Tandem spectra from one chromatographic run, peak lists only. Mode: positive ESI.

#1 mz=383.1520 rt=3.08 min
123.044	100
383.148	63
191.033	59
327.086	47
309.076	39
163.038	30
217.043	25
365.135	21
135.047	18
253.095	18

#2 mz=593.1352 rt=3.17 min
543.097	100
428.089	64
455.076	37
575.122	34
427.083	31
488.113	28
544.096	23
576.115	20
487.105	13
515.105	12

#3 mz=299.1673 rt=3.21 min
107.049	100
123.046	70
95.050	33
124.047	19
149.132	15
108.053	13
269.144	10
137.056	10
130.072	10
105.031	10

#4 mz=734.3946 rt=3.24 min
123.043	100
299.166	81
107.048	66
376.215	37
300.168	15
205.120	9
359.183	8
124.047	7
377.214	7
147.079	6

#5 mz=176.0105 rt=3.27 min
95.008	100
104.015	95
116.005	44
86.004	23
125.010	15
77.001	14
146.012	10
88.001	9
116.998	7
107.001	6

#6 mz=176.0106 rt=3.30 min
95.010	100
104.016	56
86.003	43
116.006	32
146.005	17
86.991	11
118.001	9
107.008	7
105.017	7
125.016	6

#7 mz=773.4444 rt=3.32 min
275.139	100
346.177	61
360.193	58
431.231	58
242.114	51
327.167	50
445.247	33
676.371	29
350.206	27
530.301	25

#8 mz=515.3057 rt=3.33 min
455.282	100
231.103	48
223.169	22
456.284	20
189.055	10
232.105	9
205.158	8
163.149	7
203.108	6
133.101	6

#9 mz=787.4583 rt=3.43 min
360.192	100
445.247	99
275.139	71
242.115	66
327.167	42
544.318	39
350.209	39
341.185	34
361.198	31
214.118	30

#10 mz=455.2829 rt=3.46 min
231.104	100
455.286	87
189.091	15
107.050	13
203.109	11
232.112	8
190.094	7
95.090	7
437.271	6
109.101	5

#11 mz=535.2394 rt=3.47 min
153.018	100
179.036	68
185.060	38
365.142	29
439.218	25
383.151	21
281.089	17
111.008	16
231.134	14
327.091	13

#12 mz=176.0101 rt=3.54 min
95.010	100
125.011	17
86.003	16
86.995	16
116.006	14
96.000	13
85.968	9
104.014	6
121.955	6
106.999	5

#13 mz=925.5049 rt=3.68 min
410.207	100
409.204	87
231.102	44
123.045	34
516.307	33
515.307	31
455.285	25
279.066	25
249.115	22
191.070	20

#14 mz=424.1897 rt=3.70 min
424.189	100
243.065	84
368.127	32
203.036	30
244.070	20
175.039	17
215.032	14
111.040	13
229.084	13
161.026	12

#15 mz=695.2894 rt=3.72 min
123.044	100
269.081	76
165.017	28
325.145	22
147.045	19
299.059	16
517.192	10
270.088	9
124.048	8
135.044	7

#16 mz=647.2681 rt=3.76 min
189.092	100
323.129	89
203.072	86
647.270	73
149.024	71
123.045	67
391.190	64
269.083	60
171.080	44
190.098	36

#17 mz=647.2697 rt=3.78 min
189.092	100
171.082	28
191.107	27
391.192	26
123.044	22
647.266	21
323.129	17
190.096	11
149.062	11
204.074	9

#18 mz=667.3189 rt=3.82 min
451.252	100
469.263	77
381.208	74
247.097	69
529.281	26
470.265	24
452.254	19
231.138	18
382.213	17
248.102	14

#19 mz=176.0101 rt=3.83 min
95.009	100
86.005	37
146.008	35
104.013	34
116.006	15
76.999	13
85.933	11
118.001	9
77.988	8
125.008	8

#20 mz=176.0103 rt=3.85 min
95.010	100
104.016	32
86.004	32
116.006	30
125.011	17
146.006	15
77.000	9
77.987	6
102.952	5
95.999	5

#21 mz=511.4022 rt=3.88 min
475.380	100
127.113	100
125.097	75
155.107	72
457.364	51
99.079	38
211.169	35
121.103	35
287.237	33
71.048	32

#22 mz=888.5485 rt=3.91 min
888.558	100
306.242	85
349.291	73
136.076	61
324.252	53
565.296	51
395.301	43
870.527	42
296.264	41
871.520	39

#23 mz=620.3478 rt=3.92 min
451.250	100
469.262	97
247.097	91
543.299	64
381.204	39
433.242	32
229.089	25
147.083	25
365.172	21
470.262	19

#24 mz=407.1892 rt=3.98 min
407.189	100
123.045	29
241.087	17
333.112	14
339.123	11
315.105	8
297.148	8
305.120	8
139.041	8
107.047	7

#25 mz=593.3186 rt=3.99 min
455.282	100
231.102	73
223.173	25
189.091	24
456.284	20
205.159	14
232.107	12
249.113	12
207.101	11
437.270	11

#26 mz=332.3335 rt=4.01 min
332.333	100
91.056	78
240.270	25
92.058	13
213.977	9
141.921	7
72.082	5
81.065	5
157.065	4
233.115	4

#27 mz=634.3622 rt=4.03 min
469.260	100
451.251	84
247.098	65
529.284	45
381.211	30
433.239	26
470.267	17
452.249	14
365.175	12
248.099	11

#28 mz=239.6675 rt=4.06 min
218.137	100
167.073	30
230.096	30
153.070	27
181.090	27
182.098	24
204.121	24
173.076	21
174.078	20
225.150	19

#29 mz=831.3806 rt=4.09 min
813.370	100
831.383	100
775.310	73
757.313	63
719.248	46
776.326	34
739.293	33
758.321	33
707.261	32
683.241	29

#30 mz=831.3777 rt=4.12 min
813.369	100
757.304	69
831.381	66
701.234	35
351.127	32
775.304	31
123.045	30
758.305	27
147.047	24
776.320	22

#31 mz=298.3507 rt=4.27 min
298.351	100
220.098	10
243.082	4

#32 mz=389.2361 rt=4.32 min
389.232	100
127.039	64
93.070	59
145.100	40
131.084	34
107.088	30
217.084	27
163.110	27
91.054	26
133.101	23

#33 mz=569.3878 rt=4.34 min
109.102	100
137.096	83
169.123	70
209.154	44
95.087	31
537.369	28
105.069	22
137.061	22
145.102	21
268.183	20

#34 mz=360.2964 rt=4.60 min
79.021	100
282.281	37
79.006	15
256.904	8
135.114	7
121.103	7
137.133	7
99.068	6
149.129	6
111.081	6

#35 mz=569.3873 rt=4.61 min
209.153	100
109.102	70
137.097	67
537.359	50
169.120	50
131.083	35
93.070	26
121.099	25
161.100	24
99.043	24

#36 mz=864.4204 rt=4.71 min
283.060	100
277.216	18
309.242	17
284.062	14
291.231	13
205.085	12
151.111	10
221.081	9
259.205	9
163.112	8

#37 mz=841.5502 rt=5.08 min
497.295	100
231.103	79
437.272	61
147.116	33
197.156	29
165.055	28
371.225	22
233.118	21
438.274	18
165.128	16

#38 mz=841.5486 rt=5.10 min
497.293	100
437.270	69
231.104	51
147.117	47
165.127	28
233.122	26
371.225	26
351.201	20
291.232	18
197.157	18

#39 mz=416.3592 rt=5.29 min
79.020	100
338.348	62
321.318	17
237.221	9
251.243	9
83.084	9
100.077	8
139.115	8
80.028	7
111.119	7

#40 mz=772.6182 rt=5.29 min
772.626	100
133.086	56
89.060	37
755.594	36
177.114	32
341.355	28
756.599	18
221.141	14
85.101	13
71.086	11

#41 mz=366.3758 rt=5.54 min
366.376	100
284.297	97
285.296	17
88.078	14
102.093	10
158.163	6
130.130	6
83.084	5
74.061	5
273.892	5

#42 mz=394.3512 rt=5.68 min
394.352	100
134.098	57
323.261	21
322.255	12
251.173	7
252.173	6
135.100	4
324.264	4
250.175	3
210.128	2

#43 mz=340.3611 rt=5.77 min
340.362	100
156.937	7
338.407	5
228.229	4
140.919	3
116.108	3
232.036	2

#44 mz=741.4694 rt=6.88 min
663.453	100
495.265	81
607.387	60
439.202	50
551.330	44
383.137	39
664.453	33
327.077	25
496.276	24
440.206	21

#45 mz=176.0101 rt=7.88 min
95.012	100
104.017	40
116.009	33
86.005	29
125.016	10
146.012	9
96.003	7
107.003	6
76.999	5
77.990	5

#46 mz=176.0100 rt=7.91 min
95.011	100
104.016	51
116.008	31
86.005	27
86.994	13
146.011	12
125.013	11
96.001	10
107.002	5
76.999	5

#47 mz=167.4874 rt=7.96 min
100.002	100
101.996	48
109.006	46
155.956	42
138.019	24
138.988	18
111.002	17
102.997	17
108.014	14
125.996	14

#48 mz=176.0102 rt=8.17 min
95.010	100
104.013	39
116.005	21
95.999	9
85.999	8
76.997	5
86.991	5
105.006	4
103.980	3
99.005	2

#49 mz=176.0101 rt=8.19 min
95.009	100
104.014	52
125.011	37
116.004	29
86.004	25
96.004	25
107.001	18
146.010	16
86.995	11
72.990	9

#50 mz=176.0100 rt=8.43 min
95.009	100
116.007	44
104.014	42
86.995	25
125.010	16
77.985	11
95.995	6
117.006	6
120.962	5
126.006	5

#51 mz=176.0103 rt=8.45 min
95.010	100
104.010	32
86.003	18
146.005	16
125.010	15
116.005	9
106.999	9
79.022	9
94.943	8
100.984	8

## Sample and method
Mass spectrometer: Maxis II HD Bruker q-TOF
Study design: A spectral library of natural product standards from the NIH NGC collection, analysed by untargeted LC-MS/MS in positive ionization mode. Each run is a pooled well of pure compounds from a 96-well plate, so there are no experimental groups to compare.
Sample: material: 8-(2-hydroxypropan-2-yl)-8,9-dihydrofuro[2,3-h]chromen-2-one; run type: standard
Title: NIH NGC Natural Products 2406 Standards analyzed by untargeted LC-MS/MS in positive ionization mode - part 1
